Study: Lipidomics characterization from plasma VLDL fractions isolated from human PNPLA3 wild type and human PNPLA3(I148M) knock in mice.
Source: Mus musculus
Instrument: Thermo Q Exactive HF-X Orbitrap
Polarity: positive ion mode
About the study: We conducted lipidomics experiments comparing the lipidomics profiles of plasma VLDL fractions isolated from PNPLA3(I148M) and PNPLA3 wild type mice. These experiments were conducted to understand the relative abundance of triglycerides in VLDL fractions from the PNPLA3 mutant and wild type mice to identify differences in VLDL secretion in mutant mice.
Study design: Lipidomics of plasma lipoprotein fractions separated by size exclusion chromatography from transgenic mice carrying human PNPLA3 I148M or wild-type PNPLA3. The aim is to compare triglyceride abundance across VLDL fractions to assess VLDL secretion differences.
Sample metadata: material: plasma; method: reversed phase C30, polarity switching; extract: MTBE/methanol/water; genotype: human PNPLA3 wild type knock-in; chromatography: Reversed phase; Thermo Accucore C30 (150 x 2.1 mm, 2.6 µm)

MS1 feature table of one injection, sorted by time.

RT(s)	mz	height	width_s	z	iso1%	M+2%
959	219.086	1.3e5	58	-	-	-
959	229.191	1.0e5	9	-	-	-
960	578.660	2.1e5	5	-	-	-
960	315.123	1.4e5	86	-	-	-
960	405.126	1.3e5	42	-	-	-
960	277.202	1.2e5	76	-	-	-
960	251.125	1.2e5	15	-	-	-
960	249.156	1.0e5	15	-	-	-
961	270.156	1.2e5	37	-	-	-
962	534.545	1.1e5	4	-	-	-
963	264.181	1.2e5	25	-	-	-
963	293.197	1.0e5	5	-	-	-
964	255.145	1.3e5	41	-	-	-
964	212.140	1.2e5	6	-	-	-
964	242.161	1.1e5	6	-	-	-
964	488.504	1.3e5	17	-	-	-
965	294.228	1.1e5	27	-	-	-
966	286.238	1.0e5	20	-	-	-
966	216.159	1.0e5	13	-	-	-
967	335.219	1.4e5	40	-	-	-
967	221.101	1.1e5	8	-	-	-
967	281.160	1.1e5	5	-	-	-
967	235.192	1.0e5	18	-	-	-
967	282.118	1.0e5	31	-	-	-
969	668.618	1.4e5	73	-	-	-
969	859.252	1.3e5	5	-	-	-
969	271.188	1.0e5	8	-	-	-
970	243.019	1.2e5	29	-	-	-
970	313.162	1.2e5	21	-	-	-
970	228.117	1.2e5	25	-	-	-
970	278.160	1.2e5	9	-	-	-
971	487.361	1.3e5	12	-	-	-
971	249.156	1.2e5	8	-	-	-
972	665.600	1.5e5	24	-	-	-
973	343.246	1.1e5	17	-	-	-
973	212.176	1.1e5	15	-	-	-
973	228.146	1.2e5	27	-	-	-
973	217.120	1.0e5	12	-	-	-
974	476.307	1.2e5	38	-	-	-
975	564.537	1.4e5	20	-	-	-
975	337.138	1.2e5	18	-	-	-
976	245.136	1.2e5	22	-	-	-
976	305.029	1.1e5	5	-	-	-
976	233.154	1.1e5	46	-	-	-
976	263.187	1.1e5	15	-	-	-
976	265.177	1.1e5	10	-	-	-
979	429.319	1.6e5	141	-	-	-
979	256.087	1.5e5	73	-	-	-
979	747.524	1.2e5	13	-	-	-
979	207.149	1.2e5	10	-	-	-
980	275.147	1.1e5	20	-	-	-
980	356.909	1.1e5	10	-	-	-
980	216.160	1.1e5	10	-	-	-
980	407.335	1.2e5	15	-	-	-
981	712.609	2.7e5	9	-	-	-
981	717.563	1.8e5	8	-	-	-
981	790.589	1.2e5	28	-	-	-
981	760.579	1.2e5	5	-	-	-
981	216.146	1.2e5	14	-	-	-
981	201.123	1.1e5	17	-	-	-
982	369.351	1.6e5	6	-	-	-
982	408.332	1.5e5	119	-	-	-
982	302.234	1.2e5	43	-	-	-
983	240.153	1.3e5	47	-	-	-
983	341.157	1.0e5	23	-	-	-
984	606.509	1.8e5	4	-	-	-
984	513.420	1.5e5	240	-	-	-
984	306.031	1.2e5	60	-	-	-
984	221.101	1.0e5	9	-	-	-
987	241.070	1.3e5	42	-	-	-
987	593.512	1.3e5	8	-	-	-
987	987.895	1.0e5	14	-	-	-
988	588.556	2.6e5	12	-	-	-
988	323.183	1.5e5	36	-	-	-
988	378.321	1.2e5	28	-	-	-
988	740.579	1.1e5	7	-	-	-
988	432.238	1.1e5	7	-	-	-
988	505.510	4.7e5	225	-	-	-
988	506.473	3.2e5	16	-	-	-
988	222.135	1.5e5	15	-	-	-
988	227.212	1.2e5	27	-	-	-
988	360.324	1.0e5	19	-	-	-
988	494.476	1.0e5	7	-	-	-
989	414.270	1.5e5	148	-	-	-
989	790.589	1.3e5	13	-	-	-
991	335.219	1.3e5	36	-	-	-
991	585.477	1.2e5	32	-	-	-
992	337.160	1.1e5	12	-	-	-
993	230.124	3.8e5	400	-	-	-
993	226.099	1.5e5	39	-	-	-
993	601.472	1.3e5	76	-	-	-
993	246.120	1.3e5	8	-	-	-
993	339.052	1.2e5	49	-	-	-
993	1072.942	1.2e5	13	-	-	-
993	283.070	1.1e5	8	-	-	-
994	648.572	3.6e5	8	1	46	-
994	252.145	1.9e5	321	-	-	-
995	281.234	1.0e5	19	-	-	-
996	258.156	1.4e5	133	-	-	-
996	311.145	1.2e5	15	-	-	-
996	212.176	1.2e5	16	-	-	-
996	302.305	1.2e5	7	-	-	-
996	243.019	1.2e5	15	-	-	-
996	264.181	1.1e5	9	-	-	-
996	665.599	1.1e5	8	-	-	-
996	211.144	1.0e5	20	-	-	-
996	344.047	1.1e5	11	-	-	-
997	309.167	1.4e5	18	-	-	-
997	267.193	1.3e5	23	-	-	-
997	327.202	1.1e5	19	-	-	-
997	409.255	1.1e5	7	-	-	-
998	214.180	1.4e5	50	-	-	-
998	378.321	1.3e5	8	-	-	-
998	340.332	1.3e5	130	-	-	-
998	245.136	1.3e5	22	-	-	-
998	266.138	1.2e5	21	-	-	-
998	1071.940	1.1e5	18	-	-	-
999	506.513	2.0e5	93	-	-	-
999	610.520	2.0e5	11	-	-	-
999	744.673	1.7e5	89	-	-	-
999	221.101	1.5e5	33	-	-	-
999	295.213	1.4e5	18	-	-	-
999	770.690	1.4e5	53	-	-	-
999	542.427	1.3e5	33	-	-	-
999	207.149	1.1e5	12	-	-	-
999	321.264	1.1e5	7	-	-	-
999	407.335	1.0e5	14	-	-	-
1000	638.572	3.1e5	5	-	-	-
1000	266.148	1.4e5	48	-	-	-
1000	373.183	1.2e5	35	-	-	-
1000	305.029	1.1e5	24	-	-	-
1000	321.204	1.1e5	36	-	-	-
1000	747.524	1.1e5	9	-	-	-
1001	667.663	1.4e5	26	-	-	-
1001	726.612	1.4e5	40	-	-	-
1001	341.230	1.2e5	34	-	-	-
1002	764.640	4.5e5	13	1	59	-
1002	769.595	3.9e5	10	1	53	-
1002	381.341	1.3e5	16	-	-	-
1002	246.120	1.1e5	17	-	-	-
1002	760.580	1.0e5	18	-	-	-
1003	790.651	2.6e5	11	1	59	-
1003	795.611	2.1e5	9	1	65	-
1003	255.145	1.4e5	70	-	-	-
1003	229.105	1.4e5	18	-	-	-
1003	489.478	1.3e5	7	-	-	-
1003	337.160	1.3e5	10	-	-	-
1003	210.098	1.1e5	14	-	-	-
1003	203.150	1.1e5	18	-	-	-
1003	279.158	1.1e5	23	-	-	-
1003	219.086	1.7e5	52	-	-	-
1003	409.372	1.2e5	10	-	-	-
1003	419.315	1.2e5	12	-	-	-
1004	689.644	1.5e5	32	-	-	-
1004	224.956	1.2e5	6	-	-	-
1005	230.175	1.1e5	40	-	-	-
1006	307.249	1.4e5	103	-	-	-
1006	263.149	1.0e5	8	-	-	-
1007	723.514	1.2e5	17	-	-	-
1007	265.177	1.2e5	5	-	-	-
1008	214.050	1.9e5	260	-	-	-
1008	241.070	1.2e5	25	-	-	-
1008	360.324	1.2e5	8	-	-	-
1009	335.255	1.2e5	7	-	-	-
1010	235.192	1.5e5	33	-	-	-
1010	240.171	1.2e5	49	-	-	-
1010	365.192	1.1e5	21	-	-	-
1010	476.307	1.3e5	8	-	-	-
1011	275.117	1.1e5	8	-	-	-
1011	265.132	1.1e5	12	-	-	-
1011	790.590	1.1e5	11	-	-	-
1011	432.239	1.0e5	8	-	-	-
1013	251.125	1.3e5	65	-	-	-
1014	487.361	1.1e5	21	-	-	-
1014	233.154	1.1e5	11	-	-	-
1015	286.238	1.1e5	11	-	-	-
1015	987.894	1.1e5	5	-	-	-
1016	245.136	1.4e5	8	-	-	-
1016	293.209	1.3e5	100	-	-	-
1017	716.552	1.3e5	23	-	-	-
1017	257.114	1.2e5	4	-	-	-
1017	266.223	1.2e5	6	-	-	-
1017	228.146	1.2e5	40	-	-	-
1017	740.578	1.2e5	11	-	-	-
1017	281.160	1.1e5	13	-	-	-
1018	633.630	1.4e5	38	-	-	-
1018	747.524	1.2e5	18	-	-	-
1018	356.909	1.0e5	18	-	-	-
1019	228.117	1.1e5	15	-	-	-
1020	457.277	2.0e5	423	-	-	-
1020	585.477	1.3e5	21	-	-	-
1020	364.306	1.2e5	12	-	-	-
1021	313.162	1.5e5	69	-	-	-
1021	278.160	1.3e5	9	-	-	-
1021	222.135	1.3e5	31	-	-	-
1021	212.176	1.3e5	21	-	-	-
1021	207.149	1.3e5	57	-	-	-
1021	283.070	1.2e5	22	-	-	-
1021	240.153	1.2e5	9	-	-	-
1021	413.324	1.1e5	11	-	-	-
